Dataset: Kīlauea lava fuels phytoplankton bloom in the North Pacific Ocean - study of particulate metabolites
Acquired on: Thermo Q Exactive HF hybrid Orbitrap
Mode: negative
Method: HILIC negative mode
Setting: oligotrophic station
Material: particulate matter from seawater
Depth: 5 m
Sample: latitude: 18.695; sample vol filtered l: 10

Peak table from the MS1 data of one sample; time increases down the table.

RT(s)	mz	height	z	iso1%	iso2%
1237	138.0187	8.6e4	-	-	-
1238	114.9351	3.1e5	-	-	-
1239	60.9655	1.0e5	-	-	-
1239	60.9739	1.2e5	-	-	-
1240	61.0022	3.6e5	-	-	-
1241	60.9475	1.9e5	-	-	-
1241	61.0094	1.1e5	-	-	-
1241	263.9119	8.2e4	-	-	-
1241	134.9596	7.7e4	-	-	-
1243	132.0557	2.8e5	-	-	-
1243	92.0243	2.6e5	-	-	-
1243	145.0510	2.0e5	-	-	-
1243	136.0507	1.3e5	-	-	-
1243	122.0349	1.3e5	-	-	-
1243	163.0618	1.2e5	-	-	-
1243	123.0554	8.6e4	-	-	-
1245	114.9351	3.4e5	-	-	-
1245	176.9562	1.5e5	-	-	-
1245	155.9995	1.3e5	-	-	-
1245	98.9657	1.2e5	-	-	-
1248	61.9981	1.2e5	-	-	-
1248	99.9246	7.1e4	-	-	-
1250	107.9331	9.3e4	-	-	-
1251	184.9374	7.0e4	-	-	-
1251	190.9183	6.6e4	-	-	-
1252	60.9790	1.6e5	-	-	-
1252	87.0076	9.8e4	-	-	-
1254	92.0494	2.4e5	-	-	-
1254	101.0597	1.8e5	-	-	-
1254	208.9496	1.5e5	-	-	-
1254	237.1246	8.8e4	-	-	-
1254	94.9559	7.3e4	-	-	-
1254	250.9628	6.9e4	-	-	-
1254	172.9762	6.4e4	-	-	-
1255	81.0446	1.8e5	-	-	-
1255	283.6373	1.1e5	-	-	-
1255	89.0232	1.0e5	-	-	-
1256	310.8979	6.8e4	-	-	-
1256	311.3984	6.7e4	-	-	-
1257	132.8670	6.5e4	-	-	-
